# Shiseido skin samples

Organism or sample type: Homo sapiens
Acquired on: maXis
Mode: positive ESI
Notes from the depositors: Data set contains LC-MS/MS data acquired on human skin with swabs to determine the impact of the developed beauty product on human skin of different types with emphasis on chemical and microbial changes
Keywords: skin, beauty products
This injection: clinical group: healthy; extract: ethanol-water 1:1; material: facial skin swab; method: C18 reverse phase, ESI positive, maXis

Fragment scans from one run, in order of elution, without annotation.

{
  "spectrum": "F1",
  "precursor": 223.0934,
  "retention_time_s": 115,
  "mz": [223.093, 192.035, 123.117, 211.030, 182.086, 139.033, 140.081, 123.056, 148.125, 165.090],
  "ab": [100, 15, 12, 11, 10, 10, 9, 9, 7, 6]
}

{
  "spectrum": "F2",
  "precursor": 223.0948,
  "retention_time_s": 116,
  "mz": [223.093, 182.991, 197.011, 200.941, 207.135, 166.125, 123.087, 191.943, 204.053],
  "ab": [100, 15, 14, 13, 12, 11, 11, 11, 9]
}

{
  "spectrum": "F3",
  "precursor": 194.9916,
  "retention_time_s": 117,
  "mz": [176.981, 194.993, 177.013, 135.038, 101.061],
  "ab": [100, 90, 18, 17, 7]
}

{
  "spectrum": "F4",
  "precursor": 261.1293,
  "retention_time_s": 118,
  "mz": [261.132, 228.069, 188.075, 246.117, 231.077, 205.092, 213.091, 233.958, 169.119, 232.044],
  "ab": [100, 24, 22, 13, 13, 12, 11, 10, 9, 8]
}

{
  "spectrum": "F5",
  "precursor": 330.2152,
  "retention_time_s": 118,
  "mz": [313.187, 139.043, 276.907, 101.061, 207.130, 263.052, 310.917, 149.057, 319.061, 192.026],
  "ab": [100, 52, 43, 35, 34, 27, 25, 24, 23, 22]
}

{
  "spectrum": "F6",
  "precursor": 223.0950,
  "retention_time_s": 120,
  "mz": [223.095, 151.042, 205.087, 190.037, 169.905, 200.969, 167.071, 204.980],
  "ab": [100, 11, 10, 10, 8, 7, 5, 5]
}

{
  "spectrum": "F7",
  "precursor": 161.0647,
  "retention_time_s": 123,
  "mz": [161.064, 139.054, 126.043, 143.999, 148.057, 117.039, 140.052, 132.975, 125.984, 145.020],
  "ab": [100, 19, 10, 7, 7, 5, 4, 3, 2, 2]
}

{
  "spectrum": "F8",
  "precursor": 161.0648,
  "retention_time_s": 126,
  "mz": [161.064, 139.052, 100.988, 126.043, 143.996, 148.056, 125.987, 127.039, 102.970, 152.056],
  "ab": [100, 16, 4, 4, 4, 3, 2, 2, 1, 1]
}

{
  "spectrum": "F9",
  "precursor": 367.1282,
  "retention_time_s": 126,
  "mz": [321.122, 233.068, 322.125, 277.098, 251.080, 207.054, 189.045, 367.129, 303.115, 227.086],
  "ab": [100, 14, 13, 12, 9, 8, 7, 5, 3, 2]
}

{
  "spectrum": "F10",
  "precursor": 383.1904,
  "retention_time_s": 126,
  "mz": [153.055, 259.122, 343.112, 345.358, 230.032, 217.110, 107.071, 185.082, 229.934, 362.932],
  "ab": [100, 55, 50, 47, 41, 35, 35, 34, 33, 31]
}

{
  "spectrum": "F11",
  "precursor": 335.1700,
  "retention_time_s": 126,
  "mz": [335.167, 290.896, 161.062, 137.058, 199.092, 167.074, 309.914, 166.068, 275.043, 299.110],
  "ab": [100, 18, 16, 15, 14, 11, 11, 11, 10, 9]
}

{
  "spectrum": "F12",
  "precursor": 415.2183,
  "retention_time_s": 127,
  "mz": [259.117, 215.090, 171.069, 141.055, 261.133, 347.168, 151.094, 217.105, 283.173, 303.145],
  "ab": [100, 91, 72, 66, 66, 50, 46, 45, 41, 39]
}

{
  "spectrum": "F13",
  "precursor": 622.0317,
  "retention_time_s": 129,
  "mz": [622.028, 477.989, 540.008, 367.086, 453.157, 494.324, 423.835, 311.939, 412.039, 365.093],
  "ab": [100, 15, 11, 8, 8, 8, 8, 8, 7, 7]
}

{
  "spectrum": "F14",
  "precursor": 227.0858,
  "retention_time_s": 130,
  "mz": [227.088, 211.071, 163.023, 146.053, 181.046, 211.096, 158.022, 135.116, 144.045, 84.078],
  "ab": [100, 46, 33, 29, 27, 22, 22, 21, 19, 18]
}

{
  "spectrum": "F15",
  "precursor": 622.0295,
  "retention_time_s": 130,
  "mz": [622.036, 289.943, 331.951, 393.972, 351.367, 248.919, 337.155, 333.944, 186.078, 313.944],
  "ab": [100, 10, 10, 9, 8, 8, 6, 6, 6, 6]
}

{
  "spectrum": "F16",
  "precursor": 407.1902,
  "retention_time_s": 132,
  "mz": [407.187, 347.169, 312.911, 375.196, 227.084, 366.105, 404.654, 116.068, 228.048, 375.156],
  "ab": [100, 10, 8, 7, 5, 5, 5, 5, 5, 5]
}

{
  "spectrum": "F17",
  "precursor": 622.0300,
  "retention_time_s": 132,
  "mz": [622.035, 540.004, 456.006, 181.060, 268.080, 331.958, 477.981, 286.173, 447.182, 391.972],
  "ab": [100, 12, 8, 8, 8, 8, 8, 7, 6, 6]
}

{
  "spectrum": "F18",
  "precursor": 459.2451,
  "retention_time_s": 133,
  "mz": [259.118, 427.218, 133.082, 215.095, 260.121, 195.122, 185.077, 304.149, 153.056, 151.097],
  "ab": [100, 96, 49, 33, 33, 31, 31, 27, 26, 24]
}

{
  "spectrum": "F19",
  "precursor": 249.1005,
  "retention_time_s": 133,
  "mz": [249.099, 189.045, 233.083, 163.030, 227.083, 137.010, 180.055, 235.085, 218.078, 168.066],
  "ab": [100, 10, 8, 5, 5, 5, 4, 4, 4, 4]
}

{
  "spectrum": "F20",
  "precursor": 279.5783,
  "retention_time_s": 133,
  "mz": [277.074, 183.068, 268.071, 259.071, 214.165, 185.081, 155.043, 156.076, 195.107, 150.030],
  "ab": [100, 83, 81, 58, 43, 39, 30, 28, 28, 28]
}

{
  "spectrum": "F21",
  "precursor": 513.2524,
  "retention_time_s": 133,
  "mz": [513.248, 511.238, 469.191, 227.925, 399.146, 193.126, 311.874, 429.067, 507.484, 498.197],
  "ab": [100, 25, 13, 9, 8, 8, 7, 7, 7, 7]
}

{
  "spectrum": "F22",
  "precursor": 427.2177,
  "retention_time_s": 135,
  "mz": [153.055, 259.120, 215.093, 133.086, 321.149, 303.143, 217.102, 141.056, 260.125, 359.958],
  "ab": [100, 76, 56, 35, 30, 25, 24, 22, 21, 20]
}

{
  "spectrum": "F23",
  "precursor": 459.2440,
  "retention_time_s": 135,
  "mz": [259.118, 215.092, 303.147, 427.216, 171.066, 153.056, 185.083, 195.122, 133.084, 229.106],
  "ab": [100, 59, 43, 42, 28, 27, 18, 15, 14, 13]
}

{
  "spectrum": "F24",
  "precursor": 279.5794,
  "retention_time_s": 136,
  "mz": [259.066, 185.080, 268.071, 277.074, 223.058, 153.054, 125.057, 124.991, 195.047, 172.041],
  "ab": [100, 96, 73, 47, 27, 23, 20, 17, 15, 14]
}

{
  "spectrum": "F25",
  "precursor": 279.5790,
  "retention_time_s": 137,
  "mz": [185.081, 268.073, 259.063, 249.101, 201.010, 199.027, 170.999, 228.130, 117.087, 211.053],
  "ab": [100, 85, 54, 32, 30, 28, 27, 27, 26, 26]
}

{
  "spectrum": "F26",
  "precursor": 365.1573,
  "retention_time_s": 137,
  "mz": [365.157, 249.102, 253.075, 299.282, 323.184, 99.042, 268.069, 299.133, 262.072, 301.060],
  "ab": [100, 2, 2, 1, 1, 1, 1, 1, 1, 1]
}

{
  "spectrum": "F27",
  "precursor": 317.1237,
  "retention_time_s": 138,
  "mz": [194.059, 209.075, 197.079, 263.091, 227.091, 281.098, 195.062, 211.058, 196.065, 291.077],
  "ab": [100, 88, 85, 77, 74, 61, 50, 48, 44, 36]
}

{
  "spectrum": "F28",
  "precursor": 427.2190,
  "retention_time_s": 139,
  "mz": [195.122, 153.057, 425.150, 215.095, 391.196, 230.133, 427.219, 282.861, 241.106, 368.892],
  "ab": [100, 83, 76, 65, 50, 50, 44, 41, 40, 38]
}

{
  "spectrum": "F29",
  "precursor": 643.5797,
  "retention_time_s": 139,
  "mz": [183.078, 268.075, 357.392, 640.295, 447.650, 161.059, 260.120, 255.155, 611.839, 365.148],
  "ab": [100, 19, 14, 14, 14, 12, 11, 11, 11, 11]
}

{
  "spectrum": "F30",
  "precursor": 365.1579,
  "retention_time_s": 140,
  "mz": [365.158, 363.165, 194.092, 249.102, 184.052, 231.061, 341.976, 300.998, 303.097, 182.068],
  "ab": [100, 38, 6, 6, 6, 6, 5, 4, 4, 4]
}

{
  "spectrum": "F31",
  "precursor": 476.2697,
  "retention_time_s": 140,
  "mz": [427.218, 259.119, 303.144, 153.054, 249.100, 459.246, 215.094, 277.133, 217.098, 239.145],
  "ab": [100, 59, 26, 23, 23, 17, 12, 10, 10, 9]
}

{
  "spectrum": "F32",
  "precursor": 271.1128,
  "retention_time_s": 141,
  "mz": [271.111, 207.053, 249.099, 233.073, 251.085, 145.014, 234.951, 202.068, 144.048, 174.058],
  "ab": [100, 11, 11, 9, 7, 6, 5, 5, 4, 4]
}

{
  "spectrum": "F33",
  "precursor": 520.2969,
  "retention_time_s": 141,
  "mz": [471.243, 259.117, 303.142, 472.246, 185.080, 239.150, 215.087, 520.296, 133.086, 347.175],
  "ab": [100, 28, 26, 24, 20, 16, 15, 14, 13, 13]
}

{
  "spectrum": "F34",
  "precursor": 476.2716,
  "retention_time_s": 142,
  "mz": [427.216, 259.119, 195.121, 303.143, 133.086, 428.228, 215.098, 153.056, 185.081, 113.024],
  "ab": [100, 99, 39, 38, 27, 25, 24, 24, 20, 15]
}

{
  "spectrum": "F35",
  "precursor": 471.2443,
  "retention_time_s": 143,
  "mz": [259.119, 303.147, 153.053, 215.091, 171.063, 347.175, 97.031, 133.085, 471.238, 134.094],
  "ab": [100, 82, 69, 55, 53, 29, 29, 28, 26, 21]
}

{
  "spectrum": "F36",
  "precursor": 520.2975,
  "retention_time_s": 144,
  "mz": [303.144, 471.242, 347.170, 259.116, 271.110, 171.064, 215.090, 153.055, 304.148, 348.174],
  "ab": [100, 81, 74, 42, 32, 20, 20, 19, 19, 18]
}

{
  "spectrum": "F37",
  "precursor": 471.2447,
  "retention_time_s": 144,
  "mz": [347.171, 303.141, 259.116, 215.093, 153.054, 133.089, 171.066, 151.094, 241.108, 304.144],
  "ab": [100, 98, 67, 39, 28, 23, 18, 16, 15, 15]
}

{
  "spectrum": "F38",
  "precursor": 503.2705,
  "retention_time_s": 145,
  "mz": [259.116, 303.145, 347.168, 215.091, 195.125, 151.096, 241.106, 153.055, 197.080, 304.149],
  "ab": [100, 97, 69, 62, 40, 37, 33, 32, 27, 25]
}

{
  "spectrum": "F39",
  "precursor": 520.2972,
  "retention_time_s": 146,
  "mz": [471.241, 303.146, 259.117, 195.122, 347.170, 215.091, 271.107, 472.243, 151.100, 507.507],
  "ab": [100, 65, 54, 52, 51, 42, 33, 30, 22, 21]
}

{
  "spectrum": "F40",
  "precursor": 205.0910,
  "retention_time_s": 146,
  "mz": [205.091, 183.078, 161.064, 189.045, 148.056, 139.057, 181.036, 99.061, 126.044, 152.059],
  "ab": [100, 36, 24, 5, 4, 2, 2, 2, 1, 1]
}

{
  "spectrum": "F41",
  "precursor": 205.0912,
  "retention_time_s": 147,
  "mz": [205.091, 183.078, 161.065, 189.045, 181.038, 117.038, 196.084, 145.017, 139.054, 148.060],
  "ab": [100, 36, 17, 2, 2, 2, 2, 1, 1, 1]
}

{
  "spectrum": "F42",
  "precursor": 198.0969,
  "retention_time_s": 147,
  "mz": [176.979, 132.062, 89.056, 137.942, 160.971, 191.075, 176.089, 137.057, 194.074, 101.017],
  "ab": [100, 78, 76, 71, 70, 68, 61, 52, 52, 48]
}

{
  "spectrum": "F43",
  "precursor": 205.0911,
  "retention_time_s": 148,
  "mz": [205.091, 183.077, 161.067, 139.052, 174.069, 111.046, 163.025, 184.966, 190.057, 189.039],
  "ab": [100, 42, 18, 7, 3, 2, 2, 2, 2, 2]
}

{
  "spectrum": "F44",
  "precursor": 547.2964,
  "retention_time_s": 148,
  "mz": [303.145, 259.118, 347.170, 515.270, 153.054, 215.092, 133.085, 239.149, 304.148, 391.196],
  "ab": [100, 53, 52, 44, 32, 24, 20, 18, 15, 14]
}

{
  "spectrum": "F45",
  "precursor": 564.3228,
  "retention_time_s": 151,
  "mz": [347.170, 515.271, 391.196, 303.144, 293.125, 259.117, 153.055, 564.322, 348.173, 516.270],
  "ab": [100, 93, 72, 67, 36, 31, 24, 22, 21, 21]
}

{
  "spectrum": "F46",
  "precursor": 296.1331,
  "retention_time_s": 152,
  "mz": [294.131, 296.136, 263.101, 195.059, 211.046, 181.060, 123.028, 219.086, 239.088, 178.057],
  "ab": [100, 62, 44, 43, 42, 39, 37, 33, 32, 30]
}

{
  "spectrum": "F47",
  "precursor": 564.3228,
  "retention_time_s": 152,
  "mz": [515.272, 347.169, 259.119, 391.196, 153.055, 564.318, 516.275, 303.143, 195.123, 215.091],
  "ab": [100, 65, 40, 30, 28, 26, 25, 24, 21, 17]
}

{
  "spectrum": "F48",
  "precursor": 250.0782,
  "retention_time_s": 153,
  "mz": [250.077, 193.062, 107.049, 202.066, 237.029, 97.031, 184.055, 115.037, 219.016, 201.004],
  "ab": [100, 48, 16, 10, 8, 8, 8, 7, 7, 6]
}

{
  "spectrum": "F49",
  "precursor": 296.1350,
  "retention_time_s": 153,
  "mz": [133.049, 115.038, 294.128, 193.065, 153.052, 278.116, 259.087, 277.090, 241.074, 259.115],
  "ab": [100, 48, 38, 34, 31, 29, 27, 27, 26, 22]
}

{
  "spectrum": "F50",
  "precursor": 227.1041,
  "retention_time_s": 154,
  "mz": [227.104, 205.091, 183.080, 161.065, 189.043, 207.056, 145.018, 174.071, 126.048, 176.085],
  "ab": [100, 22, 8, 5, 4, 4, 2, 1, 1, 1]
}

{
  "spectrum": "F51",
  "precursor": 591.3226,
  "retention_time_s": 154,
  "mz": [347.169, 303.144, 259.119, 559.295, 153.054, 391.196, 241.108, 348.173, 304.148, 215.092],
  "ab": [100, 86, 49, 41, 38, 35, 17, 17, 16, 16]
}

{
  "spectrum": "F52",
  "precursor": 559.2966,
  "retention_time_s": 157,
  "mz": [347.169, 391.198, 259.116, 153.054, 303.143, 239.153, 392.204, 559.298, 133.088, 177.121],
  "ab": [100, 81, 62, 55, 52, 49, 43, 37, 34, 28]
}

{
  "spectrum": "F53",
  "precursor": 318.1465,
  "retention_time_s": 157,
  "mz": [318.145, 316.141, 153.059, 296.088, 302.143, 242.094, 247.095, 193.062, 249.109, 281.171],
  "ab": [100, 38, 9, 9, 8, 7, 7, 6, 6, 6]
}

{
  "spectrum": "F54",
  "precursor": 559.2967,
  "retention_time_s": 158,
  "mz": [259.120, 303.145, 215.092, 347.164, 285.134, 260.127, 109.032, 391.198, 133.088, 435.226],
  "ab": [100, 99, 97, 88, 74, 66, 56, 44, 41, 41]
}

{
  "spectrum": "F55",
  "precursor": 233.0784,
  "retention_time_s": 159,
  "mz": [233.077, 118.999, 216.062, 98.974, 207.065],
  "ab": [100, 13, 10, 9, 9]
}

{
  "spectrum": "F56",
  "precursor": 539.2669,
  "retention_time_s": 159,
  "mz": [539.267, 315.146, 518.996, 526.999, 110.069, 275.037, 333.054, 164.077, 498.485, 526.953],
  "ab": [100, 4, 3, 3, 3, 3, 3, 3, 2, 2]
}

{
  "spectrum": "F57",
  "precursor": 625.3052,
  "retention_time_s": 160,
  "mz": [625.303, 622.028, 315.146, 337.150, 330.161, 175.024, 623.028, 271.244, 450.408, 153.054],
  "ab": [100, 8, 5, 4, 4, 3, 2, 2, 2, 2]
}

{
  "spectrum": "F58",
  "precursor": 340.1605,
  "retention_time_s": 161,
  "mz": [340.161, 338.154, 337.654, 320.101, 163.024, 195.059, 321.101, 253.079, 321.138, 338.653],
  "ab": [100, 59, 42, 11, 9, 8, 8, 8, 7, 7]
}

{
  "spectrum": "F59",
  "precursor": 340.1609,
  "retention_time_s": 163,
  "mz": [340.161, 338.153, 320.102, 338.657, 337.657, 329.106, 219.085, 249.114, 193.063, 173.073],
  "ab": [100, 25, 10, 10, 9, 9, 6, 4, 4, 4]
}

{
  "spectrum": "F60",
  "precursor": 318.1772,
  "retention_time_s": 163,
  "mz": [195.122, 89.059, 151.096, 109.029, 249.113, 153.054, 107.070, 197.085, 133.085, 152.099],
  "ab": [100, 81, 73, 68, 54, 52, 47, 41, 39, 37]
}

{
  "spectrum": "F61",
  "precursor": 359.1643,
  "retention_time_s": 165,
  "mz": [359.164, 251.081, 207.053, 233.070, 343.149, 189.046, 337.154, 160.055, 305.157, 173.079],
  "ab": [100, 5, 5, 5, 5, 4, 4, 3, 3, 3]
}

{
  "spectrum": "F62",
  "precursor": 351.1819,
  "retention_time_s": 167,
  "mz": [217.105, 173.077, 261.131, 305.155, 109.028, 347.167, 129.052, 349.179, 153.052, 218.108],
  "ab": [100, 85, 80, 47, 34, 31, 25, 23, 19, 17]
}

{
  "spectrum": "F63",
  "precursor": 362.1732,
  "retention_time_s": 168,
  "mz": [362.173, 360.167, 360.667, 359.669, 347.166, 261.130, 239.150, 109.030, 189.042, 303.146],
  "ab": [100, 15, 9, 9, 6, 5, 4, 4, 4, 3]
}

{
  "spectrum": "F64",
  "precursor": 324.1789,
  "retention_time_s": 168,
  "mz": [153.056, 133.089, 303.147, 195.126, 89.058, 239.145, 283.179, 173.080, 99.042, 107.063],
  "ab": [100, 96, 81, 70, 65, 61, 54, 53, 52, 47]
}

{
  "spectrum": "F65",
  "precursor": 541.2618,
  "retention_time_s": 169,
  "mz": [539.268, 541.261, 507.502, 181.052, 378.136, 381.194, 532.257, 182.046, 460.486, 341.026],
  "ab": [100, 58, 42, 24, 22, 19, 16, 14, 13, 13]
}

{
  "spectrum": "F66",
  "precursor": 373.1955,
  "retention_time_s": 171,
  "mz": [217.104, 261.131, 305.158, 173.079, 153.055, 89.060, 347.169, 129.053, 349.182, 133.085],
  "ab": [100, 92, 92, 63, 51, 44, 41, 32, 29, 29]
}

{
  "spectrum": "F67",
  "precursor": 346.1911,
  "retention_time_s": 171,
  "mz": [133.083, 305.092, 239.148, 89.067, 249.111, 109.026, 153.055, 128.985, 167.072, 230.103],
  "ab": [100, 54, 50, 46, 45, 35, 33, 30, 29, 29]
}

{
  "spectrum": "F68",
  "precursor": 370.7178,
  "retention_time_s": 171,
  "mz": [261.133, 217.104, 195.122, 305.157, 153.056, 173.078, 133.086, 241.106, 285.129, 239.147],
  "ab": [100, 95, 87, 76, 69, 66, 41, 39, 38, 37]
}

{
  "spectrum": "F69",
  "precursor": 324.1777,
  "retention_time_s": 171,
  "mz": [314.103, 305.106, 249.115, 283.050, 314.149, 189.009, 107.050, 296.100, 277.105, 305.221],
  "ab": [100, 74, 70, 50, 50, 48, 44, 39, 38, 37]
}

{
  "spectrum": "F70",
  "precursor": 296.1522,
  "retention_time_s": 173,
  "mz": [296.154, 139.047, 181.054, 89.061, 294.143, 216.117, 182.048, 143.091, 263.113, 273.130],
  "ab": [100, 16, 16, 15, 14, 11, 10, 10, 9, 9]
}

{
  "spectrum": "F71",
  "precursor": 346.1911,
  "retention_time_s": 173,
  "mz": [181.049, 153.056, 195.121, 182.053, 151.098, 133.085, 152.985, 109.031, 146.120, 203.059],
  "ab": [100, 100, 66, 58, 58, 45, 43, 42, 41, 39]
}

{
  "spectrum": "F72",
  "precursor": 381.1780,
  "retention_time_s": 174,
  "mz": [381.177, 277.094, 153.053, 173.081, 251.078, 207.054, 365.164, 261.130, 109.029, 133.085],
  "ab": [100, 6, 6, 6, 5, 5, 5, 4, 4, 4]
}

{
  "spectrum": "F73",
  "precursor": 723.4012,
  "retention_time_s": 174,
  "mz": [391.195, 435.223, 347.170, 303.144, 241.107, 691.371, 479.251, 392.199, 285.131, 436.227],
  "ab": [100, 90, 84, 43, 41, 35, 28, 24, 22, 18]
}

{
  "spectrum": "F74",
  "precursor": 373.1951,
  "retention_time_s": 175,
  "mz": [261.130, 217.105, 305.156, 195.124, 173.078, 109.031, 133.086, 89.057, 87.044, 153.053],
  "ab": [100, 68, 51, 42, 41, 40, 36, 33, 30, 29]
}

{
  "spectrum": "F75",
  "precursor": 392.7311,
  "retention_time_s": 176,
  "mz": [217.104, 195.123, 261.130, 153.056, 391.197, 283.173, 133.088, 173.078, 151.097, 109.027],
  "ab": [100, 70, 61, 59, 56, 55, 54, 53, 52, 46]
}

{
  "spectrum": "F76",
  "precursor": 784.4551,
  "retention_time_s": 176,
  "mz": [784.453, 347.171, 303.145, 435.223, 479.247, 735.406, 391.195, 285.135, 567.295, 153.055],
  "ab": [100, 29, 29, 25, 24, 24, 22, 18, 18, 15]
}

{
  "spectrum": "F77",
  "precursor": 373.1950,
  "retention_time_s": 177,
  "mz": [89.062, 371.236, 217.106, 261.137, 173.078, 240.152, 98.974, 325.735, 296.135, 339.217],
  "ab": [100, 90, 81, 53, 50, 41, 36, 36, 35, 34]
}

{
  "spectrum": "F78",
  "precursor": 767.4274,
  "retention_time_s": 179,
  "mz": [435.221, 479.248, 391.197, 241.106, 523.279, 735.400, 347.168, 285.135, 480.255, 436.228],
  "ab": [100, 74, 63, 49, 36, 29, 26, 23, 19, 18]
}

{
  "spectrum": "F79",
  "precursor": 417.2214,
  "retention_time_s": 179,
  "mz": [305.159, 261.131, 349.182, 217.106, 173.079, 153.054, 391.196, 393.214, 133.087, 177.121],
  "ab": [100, 91, 89, 63, 39, 36, 30, 27, 27, 26]
}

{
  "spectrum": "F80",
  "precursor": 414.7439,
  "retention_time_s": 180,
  "mz": [261.129, 305.154, 349.182, 153.055, 239.151, 89.060, 133.087, 329.157, 217.105, 327.203],
  "ab": [100, 99, 71, 70, 68, 66, 64, 60, 48, 38]
}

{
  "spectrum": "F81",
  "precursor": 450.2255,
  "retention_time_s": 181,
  "mz": [450.224, 447.718, 448.220, 217.104, 447.218, 305.155, 173.079, 261.129, 349.185, 133.086],
  "ab": [100, 28, 11, 11, 10, 10, 9, 9, 7, 6]
}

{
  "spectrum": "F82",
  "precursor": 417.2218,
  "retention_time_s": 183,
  "mz": [261.131, 217.103, 173.079, 153.053, 349.181, 305.155, 133.087, 239.148, 393.206, 283.168],
  "ab": [100, 83, 57, 50, 49, 49, 48, 45, 35, 29]
}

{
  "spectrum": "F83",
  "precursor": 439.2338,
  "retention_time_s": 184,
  "mz": [217.104, 261.131, 305.159, 391.202, 435.223, 349.186, 393.209, 133.085, 195.123, 109.029],
  "ab": [100, 96, 71, 59, 57, 48, 45, 42, 42, 38]
}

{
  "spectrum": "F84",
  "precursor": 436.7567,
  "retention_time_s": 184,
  "mz": [195.123, 217.105, 239.148, 261.129, 391.198, 435.226, 349.186, 305.156, 173.076, 241.109],
  "ab": [100, 78, 69, 67, 62, 57, 56, 52, 47, 39]
}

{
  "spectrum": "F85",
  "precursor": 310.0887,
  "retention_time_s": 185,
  "mz": [310.090, 167.074, 291.100, 223.094, 177.007, 292.107, 172.008, 193.042, 211.073, 285.077],
  "ab": [100, 58, 57, 35, 31, 30, 28, 26, 24, 24]
}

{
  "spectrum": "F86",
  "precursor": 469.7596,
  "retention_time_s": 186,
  "mz": [261.129, 305.157, 217.103, 393.210, 349.189, 445.237, 173.076, 177.112, 321.124, 365.153],
  "ab": [100, 84, 82, 73, 63, 57, 53, 41, 35, 33]
}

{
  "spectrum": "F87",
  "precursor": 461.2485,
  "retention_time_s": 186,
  "mz": [305.158, 217.103, 133.086, 393.209, 349.182, 261.135, 195.119, 437.237, 239.150, 391.197],
  "ab": [100, 62, 53, 49, 44, 42, 37, 36, 34, 31]
}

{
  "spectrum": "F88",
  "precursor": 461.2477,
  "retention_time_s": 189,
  "mz": [239.149, 153.054, 349.182, 305.158, 109.026, 393.214, 306.159, 293.972, 437.237, 418.221],
  "ab": [100, 88, 86, 84, 68, 54, 53, 45, 45, 42]
}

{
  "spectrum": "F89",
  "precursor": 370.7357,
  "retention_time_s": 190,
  "mz": [133.084, 177.113, 89.057, 251.123, 275.160, 199.128, 369.187, 369.225, 179.107, 221.131],
  "ab": [100, 42, 36, 26, 26, 25, 24, 24, 23, 23]
}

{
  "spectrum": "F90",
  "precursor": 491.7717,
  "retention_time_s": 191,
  "mz": [261.128, 305.155, 173.077, 217.104, 393.207, 349.180, 195.122, 239.154, 435.222, 317.160],
  "ab": [100, 69, 65, 64, 49, 41, 38, 36, 35, 34]
}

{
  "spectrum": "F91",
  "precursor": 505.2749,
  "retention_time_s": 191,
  "mz": [393.209, 305.154, 349.187, 131.074, 479.247, 417.217, 252.125, 233.076, 437.243, 383.201],
  "ab": [100, 77, 52, 52, 47, 42, 40, 38, 36, 35]
}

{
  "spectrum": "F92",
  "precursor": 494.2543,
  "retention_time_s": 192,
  "mz": [494.253, 327.200, 491.245, 133.085, 492.244, 491.756, 153.052, 393.209, 435.226, 177.112],
  "ab": [100, 18, 18, 16, 15, 14, 13, 12, 12, 11]
}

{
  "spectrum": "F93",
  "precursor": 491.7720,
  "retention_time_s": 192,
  "mz": [393.203, 233.063, 217.110, 239.144, 305.150, 317.164, 197.083, 490.091, 435.222, 133.085],
  "ab": [100, 92, 89, 84, 84, 62, 60, 57, 55, 54]
}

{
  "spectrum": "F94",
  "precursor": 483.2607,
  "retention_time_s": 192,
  "mz": [217.104, 305.164, 349.186, 435.230, 153.055, 404.900, 450.743, 470.225, 464.874, 242.103],
  "ab": [100, 95, 74, 59, 53, 52, 50, 46, 44, 43]
}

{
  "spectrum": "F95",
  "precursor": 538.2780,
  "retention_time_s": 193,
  "mz": [538.280, 535.282, 305.157, 349.187, 535.777, 393.220, 359.156, 536.280, 181.048, 493.919],
  "ab": [100, 27, 19, 18, 16, 14, 13, 13, 11, 10]
}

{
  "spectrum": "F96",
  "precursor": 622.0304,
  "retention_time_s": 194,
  "mz": [622.029, 540.001, 619.295, 269.935, 478.000, 498.136, 537.276, 139.040, 133.088, 166.092],
  "ab": [100, 15, 10, 10, 10, 9, 8, 8, 8, 8]
}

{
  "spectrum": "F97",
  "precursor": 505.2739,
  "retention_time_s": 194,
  "mz": [503.213, 503.124, 109.028, 383.092, 173.078, 350.195, 347.172, 261.135, 430.046, 181.057],
  "ab": [100, 72, 64, 41, 40, 38, 35, 33, 31, 30]
}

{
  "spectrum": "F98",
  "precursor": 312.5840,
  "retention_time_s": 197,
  "mz": [181.051, 301.077, 295.049, 285.065, 215.022, 267.060, 182.054, 283.026, 197.004, 160.993],
  "ab": [100, 71, 44, 23, 22, 15, 12, 12, 9, 9]
}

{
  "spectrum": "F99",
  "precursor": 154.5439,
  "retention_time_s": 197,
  "mz": [105.035, 145.016, 131.001, 105.075, 106.039, 146.020, 122.063, 146.145],
  "ab": [100, 11, 11, 10, 8, 8, 4, 2]
}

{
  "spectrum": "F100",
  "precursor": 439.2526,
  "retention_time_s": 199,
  "mz": [133.086, 89.059, 177.114, 151.077, 249.113, 188.102, 265.170, 90.062, 117.090, 232.126],
  "ab": [100, 91, 63, 38, 35, 22, 22, 21, 21, 21]
}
